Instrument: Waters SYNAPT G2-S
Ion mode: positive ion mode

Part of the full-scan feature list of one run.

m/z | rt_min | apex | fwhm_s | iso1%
101.0599 | 19.35 | 3.9e2 | 57 | -
459.2797 | 19.35 | 3.7e2 | 57 | -
379.1935 | 19.35 | 3.4e2 | 37 | -
167.1181 | 19.35 | 3.2e2 | 28 | -
423.2406 | 19.35 | 2.8e2 | 32 | -
320.2922 | 19.35 | 2.7e2 | 28 | -
684.5607 | 19.35 | 2.7e2 | 40 | -
459.4740 | 19.43 | 1.0e3 | 195 | -
453.2112 | 19.43 | 6.3e2 | 48 | -
218.1086 | 19.43 | 5.1e2 | 113 | -
690.2004 | 19.43 | 4.7e2 | 100 | -
221.1403 | 19.43 | 4.4e2 | 93 | -
836.7718 | 19.43 | 4.4e2 | 65 | -
845.7032 | 19.43 | 3.7e2 | 37 | -
237.0810 | 19.43 | 3.6e2 | 24 | -
441.3199 | 19.43 | 3.5e2 | 154 | -
836.7395 | 19.43 | 2.9e2 | 37 | -
710.2080 | 19.48 | 8.9e2 | 64 | -
837.2207 | 19.48 | 6.5e2 | 33 | -
328.2078 | 19.48 | 5.8e2 | 17 | -
822.7414 | 19.48 | 5.2e2 | 57 | -
193.1702 | 19.48 | 4.3e2 | 145 | -
688.5146 | 19.48 | 3.8e2 | 68 | -
766.6809 | 19.48 | 3.1e2 | 41 | -
329.1944 | 19.48 | 2.9e2 | 20 | -
165.1390 | 19.48 | 2.6e2 | 108 | -
723.5111 | 19.54 | 9.1e2 | 68 | -
343.0170 | 19.54 | 5.3e2 | 25 | -
371.1023 | 19.54 | 5.0e2 | 77 | -
188.1285 | 19.54 | 4.2e2 | 33 | -
344.9927 | 19.54 | 3.6e2 | 28 | -
834.7530 | 19.54 | 3.6e2 | 52 | -
483.2185 | 19.54 | 3.4e2 | 53 | -
658.5104 | 19.54 | 2.9e2 | 61 | -
391.3431 | 19.54 | 2.9e2 | 65 | -
374.3409 | 19.62 | 4.0e2 | 108 | -
261.1971 | 19.62 | 3.9e2 | 57 | -
496.4206 | 19.62 | 3.6e2 | 130 | -
709.4502 | 19.62 | 3.6e2 | 65 | -
788.6014 | 19.62 | 3.5e2 | 45 | -
223.1806 | 19.62 | 3.1e2 | 85 | -
196.1692 | 19.62 | 3.1e2 | 40 | -
389.3964 | 19.68 | 4.9e2 | 73 | -
299.1619 | 19.68 | 3.9e2 | 73 | -
320.7143 | 19.68 | 3.4e2 | 40 | -
176.8753 | 19.76 | 5.4e2 | 122 | -
520.3364 | 19.76 | 5.4e2 | 48 | -
307.2057 | 19.76 | 4.6e2 | 28 | -
644.4955 | 19.76 | 4.5e2 | 85 | -
274.1704 | 19.76 | 4.4e2 | 50 | -
277.1924 | 19.76 | 3.3e2 | 60 | -
836.7603 | 19.82 | 3.7e2 | 85 | -
838.2462 | 19.90 | 4.3e2 | 50 | -
309.2209 | 19.90 | 3.5e2 | 25 | -
301.1619 | 19.90 | 3.3e2 | 23 | -
297.2166 | 19.90 | 2.9e2 | 57 | -
729.2256 | 19.90 | 2.8e2 | 15 | -
109.1011 | 19.90 | 2.8e2 | 20 | -
502.3726 | 19.90 | 2.8e2 | 70 | -
453.2075 | 19.96 | 6.8e2 | 45 | -
129.1030 | 19.96 | 5.7e2 | 81 | -
376.3564 | 19.96 | 4.2e2 | 113 | -
282.2056 | 19.96 | 3.3e2 | 60 | -
372.0652 | 19.96 | 3.0e2 | 35 | -
806.7135 | 19.96 | 3.0e2 | 20 | -
811.7578 | 19.96 | 2.6e2 | 40 | -
706.1182 | 20.01 | 6.8e2 | 28 | -
207.1490 | 20.01 | 4.9e2 | 61 | -
211.1801 | 20.01 | 4.1e2 | 65 | -
225.1581 | 20.01 | 3.6e2 | 32 | -
782.7238 | 20.01 | 3.5e2 | 45 | -
320.2949 | 20.01 | 3.2e2 | 25 | -
227.2005 | 20.01 | 3.1e2 | 40 | -
678.4745 | 20.01 | 3.0e2 | 33 | -
590.4270 | 20.01 | 2.7e2 | 25 | -
512.4150 | 20.09 | 5.0e2 | 65 | -
461.1971 | 20.09 | 4.2e2 | 80 | -
119.0872 | 20.09 | 3.7e2 | 28 | -
147.0664 | 20.09 | 3.2e2 | 23 | -
395.1671 | 20.15 | 4.0e2 | 133 | -
837.7571 | 20.15 | 3.7e2 | 65 | -
808.7335 | 20.15 | 3.6e2 | 73 | -
584.4690 | 20.15 | 3.1e2 | 32 | -
665.4178 | 20.23 | 5.2e2 | 53 | -
631.1137 | 20.23 | 4.4e2 | 118 | -
252.1703 | 20.23 | 4.2e2 | 48 | -
823.7550 | 20.23 | 4.0e2 | 153 | -
693.4499 | 20.23 | 3.0e2 | 32 | -
591.3857 | 20.23 | 2.4e2 | 28 | -
805.2321 | 20.23 | 2.4e2 | 28 | -
836.2232 | 20.29 | 1.1e3 | 41 | -
306.3062 | 20.29 | 9.1e2 | 187 | -
837.2414 | 20.29 | 8.5e2 | 68 | -
388.3931 | 20.29 | 7.3e2 | 243 | -
520.3311 | 20.29 | 5.9e2 | 137 | -
417.0367 | 20.29 | 5.0e2 | 32 | -
170.1295 | 20.29 | 4.8e2 | 61 | -
184.1810 | 20.29 | 3.3e2 | 40 | -
758.5726 | 20.29 | 3.3e2 | 48 | -
213.2413 | 20.29 | 2.9e2 | 85 | -
457.2691 | 20.29 | 2.8e2 | 57 | -
780.1580 | 20.37 | 7.4e2 | 32 | -
760.5757 | 20.37 | 4.0e2 | 33 | -
673.3328 | 20.37 | 3.2e2 | 37 | -
740.4651 | 20.37 | 3.0e2 | 85 | -
547.3563 | 20.37 | 2.3e2 | 37 | -
728.6001 | 20.37 | 1.9e2 | 28 | -
207.1860 | 20.43 | 4.5e2 | 255 | -
533.3381 | 20.43 | 4.2e2 | 23 | -
526.4302 | 20.43 | 4.0e2 | 110 | -
664.4633 | 20.43 | 4.0e2 | 32 | -
761.3909 | 20.43 | 3.9e2 | 105 | -
226.1448 | 20.43 | 3.5e2 | 85 | -
319.2870 | 20.43 | 3.3e2 | 23 | -
483.1747 | 20.43 | 3.1e2 | 37 | -
379.1920 | 20.43 | 2.7e2 | 20 | -
373.2197 | 20.43 | 2.7e2 | 57 | -
728.2301 | 20.48 | 8.9e2 | 73 | -
366.1602 | 20.48 | 4.6e2 | 25 | -
371.3254 | 20.48 | 4.2e2 | 52 | -
104.1074 | 20.48 | 4.1e2 | 93 | -
708.1195 | 20.48 | 2.9e2 | 25 | -
212.1640 | 20.48 | 2.7e2 | 20 | -
298.3454 | 20.48 | 2.7e2 | 35 | -
790.5859 | 20.48 | 2.5e2 | 37 | -
347.3140 | 20.56 | 6.1e2 | 72 | -
117.1138 | 20.56 | 4.7e2 | 73 | -
693.1731 | 20.56 | 4.7e2 | 32 | -
621.3942 | 20.56 | 4.2e2 | 93 | -
611.3502 | 20.56 | 2.8e2 | 52 | -
847.7580 | 20.56 | 2.1e2 | 25 | -
752.2258 | 20.62 | 9.1e2 | 78 | -
728.2241 | 20.62 | 8.9e2 | 88 | 48
155.0874 | 20.62 | 6.7e2 | 40 | -
134.0705 | 20.62 | 4.5e2 | 60 | -
838.7784 | 20.62 | 3.2e2 | 57 | -
193.1466 | 20.70 | 6.4e2 | 25 | -
849.7639 | 20.70 | 3.5e2 | 41 | -
628.4968 | 20.70 | 3.5e2 | 40 | -
343.0142 | 20.70 | 3.1e2 | 72 | -
149.0965 | 20.70 | 2.7e2 | 53 | -
320.7172 | 20.70 | 2.2e2 | 60 | -
309.2226 | 20.76 | 4.7e2 | 32 | -
187.1253 | 20.76 | 4.0e2 | 65 | -
652.4093 | 20.76 | 3.8e2 | 118 | -
527.2429 | 20.76 | 3.5e2 | 48 | -
784.4916 | 20.76 | 3.0e2 | 36 | -
329.2098 | 20.76 | 2.4e2 | 45 | -
722.5174 | 20.84 | 9.9e2 | 28 | -
489.3190 | 20.84 | 6.1e2 | 53 | -
752.2474 | 20.84 | 4.3e2 | 28 | -
320.2936 | 20.84 | 3.6e2 | 41 | -
693.4561 | 20.84 | 3.2e2 | 40 | -
207.1502 | 20.84 | 2.4e2 | 28 | -
284.0243 | 20.90 | 4.5e2 | 85 | -
809.7373 | 20.90 | 3.0e2 | 43 | -
374.3368 | 20.90 | 2.5e2 | 23 | -
252.1956 | 20.90 | 2.2e2 | 40 | -
241.2717 | 20.96 | 6.7e2 | 65 | -
102.0921 | 20.96 | 4.8e2 | 80 | -
371.2311 | 20.96 | 4.1e2 | 23 | -
267.9979 | 20.96 | 4.0e2 | 36 | -
459.2859 | 20.96 | 3.7e2 | 40 | -
393.2090 | 20.96 | 2.8e2 | 35 | -
489.3115 | 21.03 | 4.1e2 | 45 | -
533.3460 | 21.03 | 3.9e2 | 53 | -
405.2232 | 21.03 | 3.8e2 | 28 | -
252.1706 | 21.03 | 3.4e2 | 60 | -
763.2272 | 21.09 | 6.2e2 | 142 | -
221.0854 | 21.09 | 4.9e2 | 36 | -
445.2897 | 21.09 | 4.0e2 | 125 | -
432.2784 | 21.09 | 3.8e2 | 88 | -
292.1923 | 21.09 | 3.7e2 | 20 | -
489.0563 | 21.09 | 3.6e2 | 32 | -
236.2010 | 21.09 | 3.1e2 | 25 | -
835.7440 | 21.09 | 3.0e2 | 60 | -
503.3329 | 21.09 | 3.0e2 | 28 | -
423.2406 | 21.09 | 2.6e2 | 57 | -
483.2197 | 21.17 | 6.7e2 | 150 | -
413.2653 | 21.17 | 5.3e2 | 53 | -
280.1899 | 21.17 | 4.9e2 | 108 | -
848.7638 | 21.17 | 4.7e2 | 133 | -
644.4903 | 21.17 | 4.0e2 | 130 | -
268.9779 | 21.17 | 3.3e2 | 37 | -
278.1076 | 21.17 | 3.1e2 | 60 | -
709.4450 | 21.17 | 3.1e2 | 73 | -
358.0681 | 21.17 | 3.0e2 | 65 | -
309.2276 | 21.17 | 2.8e2 | 33 | -
522.5946 | 21.23 | 7.1e2 | 185 | -
836.2515 | 21.23 | 6.4e2 | 28 | -
693.1795 | 21.23 | 6.0e2 | 85 | -
796.7429 | 21.23 | 4.1e2 | 28 | -
820.7346 | 21.23 | 3.5e2 | 97 | -
120.9826 | 21.23 | 3.5e2 | 81 | -
577.3597 | 21.23 | 3.3e2 | 37 | -
824.7686 | 21.31 | 4.9e2 | 88 | -
817.6655 | 21.31 | 3.5e2 | 73 | -
194.1181 | 21.31 | 3.4e2 | 17 | -
658.5148 | 21.31 | 3.3e2 | 57 | -
400.9841 | 21.31 | 3.2e2 | 118 | -
